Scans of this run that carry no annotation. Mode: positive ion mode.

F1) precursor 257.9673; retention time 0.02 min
234.9521 100
257.9680 11
252.9631 10

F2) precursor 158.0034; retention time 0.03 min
125.0030 100
97.0084 41
106.9926 31
78.9979 12
84.9606 4

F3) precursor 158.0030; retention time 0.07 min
125.0027 100
97.0081 43
106.9924 25
78.9977 9
84.9604 5

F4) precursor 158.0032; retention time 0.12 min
125.0028 100
97.0082 40
106.9925 30
78.9978 13
84.9604 3

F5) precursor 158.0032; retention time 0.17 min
125.0028 100
97.0082 43
106.9925 30
78.9978 14
84.9605 3

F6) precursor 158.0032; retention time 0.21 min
125.0026 100
97.0081 42
106.9923 33
78.9977 15
84.9604 3
148.0184 3

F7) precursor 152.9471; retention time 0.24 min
123.0083 100
79.0219 73
109.0111 57
141.0159 41
101.0137 38
118.0162 21
61.0115 18
63.9985 14
110.0189 10
132.0134 10
97.0081 7
139.0004 6
114.0025 3
62.9907 3

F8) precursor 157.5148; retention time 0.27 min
79.0218 100
116.0054 42
107.0001 9
86.0041 6
63.9985 5
125.0106 5
80.0252 3

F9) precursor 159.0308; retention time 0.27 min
79.0218 100
81.0176 98
117.0031 25
118.0016 13
116.0053 10
63.9985 6
65.9943 5
107.9978 4
86.0041 4

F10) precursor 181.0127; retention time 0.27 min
101.0035 100
102.9992 99
84.9603 35
162.9737 5

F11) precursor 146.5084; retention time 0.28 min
116.0054 100
86.0041 21
107.0001 18
117.0031 14
125.0105 14
95.0093 11
76.9988 5
108.9948 5

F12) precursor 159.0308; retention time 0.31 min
79.0218 100
81.0176 99
117.0031 14
118.0016 6
116.0054 6
63.9985 6
65.9943 6

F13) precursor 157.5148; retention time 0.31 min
79.0218 100
116.0054 19
63.9985 5
107.0002 4
86.0041 4

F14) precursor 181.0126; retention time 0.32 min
101.0035 100
102.9993 86
84.9603 32
102.9707 4

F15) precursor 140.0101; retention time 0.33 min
79.0218 100
63.9985 63
61.0115 44
62.9907 24
110.0087 20
140.0100 20
118.9994 19
133.0000 16
118.0016 15
88.0006 12
131.9946 11
62.0192 10
109.0115 8
97.0064 8
110.9913 8
88.9984 7
118.0163 6
82.0091 6
117.0037 5
119.0137 4
98.0035 4
108.9964 4

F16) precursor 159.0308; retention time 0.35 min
79.0218 100
81.0176 98
117.0031 14
118.0017 7
116.0055 6
63.9986 5
65.9943 4

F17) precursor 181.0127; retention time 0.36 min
101.0035 100
102.9993 89
84.9603 39
102.9707 7
162.9736 4

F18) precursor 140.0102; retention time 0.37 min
79.0218 100
63.9985 61
61.0115 36
140.0101 28
62.9908 19
131.9945 18
132.9997 17
88.0005 15
118.9995 14
110.0085 13
118.0019 11
62.0193 9
97.0063 8
119.0141 7
109.0113 7
82.0089 7
88.9983 4
65.0064 4
110.9912 4
74.0971 4
118.0163 3

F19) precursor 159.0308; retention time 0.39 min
79.0218 100
81.0176 91
117.0031 12
118.0017 7
63.9985 5
65.9943 5
116.0055 5

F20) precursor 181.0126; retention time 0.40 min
101.0035 100
102.9993 91
84.9603 44
102.9705 5
162.9737 4

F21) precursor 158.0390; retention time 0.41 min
116.0054 100
79.0218 42
80.0252 28
107.0002 21
86.0041 18
117.0030 14
125.0106 10
80.0211 9
95.0093 7
76.9988 5
63.9985 3
108.9950 3

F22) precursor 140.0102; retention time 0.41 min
79.0218 100
63.9985 59
61.0115 49
140.0101 32
132.9997 21
62.9907 18
118.0017 16
118.9995 15
110.0084 14
88.0004 12
131.9944 11
62.0193 10
109.0114 7
74.0971 6
110.9918 6
97.0064 6
119.0146 5
117.0033 5
82.0089 5
128.0047 4
88.9986 4
80.0252 4

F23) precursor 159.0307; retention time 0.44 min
79.0218 100
81.0176 94
117.0032 12
116.0054 6
63.9985 5
118.0016 5
65.9943 4

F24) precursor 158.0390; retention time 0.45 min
116.0054 100
79.0218 57
80.0252 36
107.0002 22
86.0041 17
117.0030 15
80.0211 12
125.0106 10
95.0093 7
63.9985 5
76.9987 4
108.9951 3
107.9978 3

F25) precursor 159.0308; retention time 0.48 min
81.0176 100
79.0218 100
117.0031 12
118.0017 7
116.0054 6
63.9985 5
65.9943 5

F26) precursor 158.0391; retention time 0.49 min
116.0054 100
79.0218 46
80.0252 31
107.0002 21
86.0041 18
117.0030 14
80.0211 10
125.0105 10
95.0093 7
76.9987 4
108.9950 4
107.9981 3
63.9985 3

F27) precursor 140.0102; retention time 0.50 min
79.0219 100
63.9985 56
61.0115 42
140.0102 23
62.9907 18
118.9997 18
118.0016 17
110.0086 17
88.0005 13
132.9997 10
62.0194 9
109.0103 9
74.0971 9
110.9912 9
131.9948 8
82.0089 6
97.0061 6
109.9943 4
117.0035 4
65.0064 3
119.0140 3
107.9978 3

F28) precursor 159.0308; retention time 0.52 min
79.0218 100
81.0176 100
117.0031 14
118.0017 6
116.0054 6
63.9985 6
65.9943 5

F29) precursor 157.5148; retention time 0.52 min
79.0218 100
116.0054 27
107.0002 5
63.9985 5
86.0041 4
125.0106 4
80.0252 3

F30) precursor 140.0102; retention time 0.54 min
79.0218 100
63.9985 69
61.0114 43
118.9998 25
140.0099 24
62.9907 20
88.0005 18
133.0000 15
118.0019 14
74.0969 13
117.0032 13
110.0085 11
109.9941 11
131.9940 10
62.0192 9
110.9910 8
109.0114 8
88.9986 6
108.9967 6
97.0062 5
82.0088 4
119.0138 4

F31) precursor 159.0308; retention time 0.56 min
79.0218 100
81.0176 95
117.0030 13
118.0017 8
116.0053 7
63.9985 6
65.9943 5

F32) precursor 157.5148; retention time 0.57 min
79.0218 100
116.0054 33
107.0001 6
63.9985 5
125.0105 4
86.0041 4
80.0252 3

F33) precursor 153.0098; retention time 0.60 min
123.0083 100
79.0218 72
109.0110 65
101.0137 49
141.0158 40
118.0162 19
61.0114 18
110.0188 14
63.9985 14
132.0135 11
97.0079 10
139.0001 7
62.9907 4
114.0030 4
78.9976 3
131.0149 3

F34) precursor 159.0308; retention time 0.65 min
79.0218 100
81.0176 92
117.0032 27
116.0054 18
118.0018 14
107.9980 6
63.9985 5
65.9943 5
107.0003 4
86.0040 3

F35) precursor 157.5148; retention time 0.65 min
79.0218 100
116.0054 29
107.0001 6
63.9985 4
86.0041 3
80.0252 3
125.0106 3

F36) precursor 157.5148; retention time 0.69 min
79.0219 100
116.0054 55
107.0002 12
86.0041 8
125.0106 7
63.9986 5
80.0252 4
95.0092 4

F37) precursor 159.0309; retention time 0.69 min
79.0219 100
81.0176 97
117.0031 26
116.0054 19
118.0017 14
107.9978 6
86.0042 6
63.9985 6
65.9944 5
126.0085 4
107.0001 4

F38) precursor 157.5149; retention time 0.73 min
79.0218 100
116.0054 75
107.0002 15
86.0041 13
125.0105 10
63.9985 6
95.0092 5
80.0253 4
76.9987 4

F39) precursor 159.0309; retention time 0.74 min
79.0218 100
81.0176 98
117.0032 42
116.0054 36
118.0017 23
107.9980 10
86.0041 9
107.0002 9
63.9985 6
108.9965 6
65.9943 5
126.0082 5
125.0104 4
95.0092 4
87.0020 3
61.0114 3
88.0005 3
76.9987 3

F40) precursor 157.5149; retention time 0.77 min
79.0218 100
116.0054 82
107.0001 16
86.0041 13
125.0105 9
95.0092 6
63.9985 5
76.9987 3

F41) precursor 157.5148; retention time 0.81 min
79.0218 100
116.0053 77
107.0001 17
86.0041 11
125.0106 9
95.0092 6
63.9985 4
76.9988 3

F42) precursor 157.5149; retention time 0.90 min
116.0054 100
79.0218 95
107.0000 20
86.0041 15
125.0106 12
95.0093 6
63.9985 5
125.0024 4
76.9987 4

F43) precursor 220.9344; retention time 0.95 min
90.9771 100
174.9846 12
161.0023 11
159.0066 6
198.0011 3

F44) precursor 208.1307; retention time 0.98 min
208.1305 100
184.9679 55
88.9531 32
84.9603 26
174.9847 21
79.0217 19
106.9632 5
143.9966 5
102.9703 5
166.9662 3
125.9859 3
202.9877 2
149.0600 2
170.2146 2

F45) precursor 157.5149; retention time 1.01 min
79.0218 100
116.0054 95
107.0002 19
125.0106 13
86.0041 11
125.0023 11
95.0093 5
63.9985 5
106.9922 5
97.0080 4
80.0251 4
76.9987 3

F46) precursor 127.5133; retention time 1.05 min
116.0054 100
86.0041 96
95.0092 54
107.0001 20
76.9988 19
125.0105 15
56.9656 9
108.9950 8
120.0015 8
79.0219 7
84.9603 5
86.9562 3
63.9983 3

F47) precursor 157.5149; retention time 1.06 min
116.0054 100
79.0218 96
107.0001 19
125.0023 13
86.0041 13
125.0106 10
106.9922 6
97.0079 5
95.0092 5
63.9985 4
76.9987 4

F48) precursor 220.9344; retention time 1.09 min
90.9771 100
174.9848 24
161.0017 11
198.0015 6
159.0067 5

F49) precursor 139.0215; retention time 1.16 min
116.0054 100
86.0041 49
107.0002 27
95.0092 19
56.9656 12
76.9988 12
125.0105 9
108.9953 6
120.0015 4
118.0014 4
79.0218 4

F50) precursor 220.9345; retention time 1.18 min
90.9771 100
174.9848 35
198.0004 16
161.0017 9
159.0062 9

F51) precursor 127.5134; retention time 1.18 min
86.0041 100
116.0054 92
95.0093 42
107.0002 22
76.9989 20
56.9656 9
125.0105 9
108.9950 8
84.9603 7
79.0218 7
120.0017 7
86.9563 5
63.9985 3
107.9899 3
85.9637 3

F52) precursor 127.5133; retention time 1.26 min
116.0053 100
86.0041 97
95.0092 40
107.0002 25
76.9988 22
125.0105 12
84.9602 12
56.9656 11
108.9952 10
79.0218 7
86.9563 7
120.0014 7
85.9637 4
86.9644 4
118.0002 3

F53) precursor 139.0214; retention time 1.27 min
116.0054 100
86.0041 44
107.0002 28
95.0093 18
56.9656 13
125.0106 10
76.9988 9
108.9952 6
120.0016 4
79.0218 3

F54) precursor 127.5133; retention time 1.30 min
116.0054 100
86.0041 86
95.0093 46
107.0002 20
76.9988 16
125.0105 15
84.9603 12
56.9656 10
86.9563 8
120.0015 8
79.0219 6
108.9948 6
85.9637 4
86.9644 3
63.9984 3

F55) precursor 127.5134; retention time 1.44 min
86.0041 100
116.0055 98
95.0093 41
107.0002 26
76.9989 22
56.9656 11
84.9604 11
98.9846 10
125.0106 10
108.9952 8
120.0017 8
79.0219 8
86.9562 7
85.9636 5
86.9644 4
63.9986 4
107.9899 3

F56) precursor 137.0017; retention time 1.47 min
116.0054 100
86.0041 50
107.0002 24
95.0093 20
76.9988 12
125.0106 10
120.0016 5
108.9951 4
56.9656 4
79.0218 3

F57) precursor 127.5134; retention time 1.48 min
116.0054 100
86.0041 94
95.0093 47
107.0002 18
76.9988 15
125.0106 12
56.9656 9
108.9953 9
84.9604 8
79.0219 6
120.0017 6
86.9562 4
118.0002 3
85.9636 3
63.9984 3
107.9899 3

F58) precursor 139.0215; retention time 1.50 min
116.0054 100
86.0041 39
107.0002 27
95.0093 14
56.9656 14
76.9988 9
125.0105 8
108.9953 5
120.0016 4
79.0218 3

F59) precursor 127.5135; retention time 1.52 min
116.0055 100
86.0042 99
95.0093 37
107.0002 26
76.9989 21
125.0106 11
56.9656 10
120.0017 10
108.9953 9
84.9603 8
79.0219 7
86.9564 6
85.9637 4
63.9985 4
107.9899 3
86.9643 3

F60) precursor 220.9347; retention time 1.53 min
90.9772 100
174.9846 36
198.0006 13
161.0019 9
159.0069 4

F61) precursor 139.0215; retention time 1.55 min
116.0054 100
86.0041 39
107.0002 29
95.0093 15
56.9657 14
76.9989 9
125.0106 8
120.0017 5
108.9953 5

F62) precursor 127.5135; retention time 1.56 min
86.0041 100
116.0054 97
95.0093 46
107.0002 29
76.9989 21
56.9656 13
84.9603 12
108.9950 10
125.0105 10
120.0017 10
79.0218 8
86.9564 7
85.9637 5
86.9645 4
107.9900 4
62.9908 4
63.9985 4
118.0003 3

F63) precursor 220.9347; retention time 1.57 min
90.9772 100
174.9846 35
198.0009 15
161.0022 7
159.0066 4

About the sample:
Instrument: LTQ Orbitrap
Preparation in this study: Pure compounds in plates analysed by LC-MS/MS on an LTQ Orbitrap.
This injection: run type: standard; material: pure plant-derived natural compounds; method: LTQ Orbitrap, LC-MS/MS
Title: MSMS-Chooser-[PF076-STDS-01]
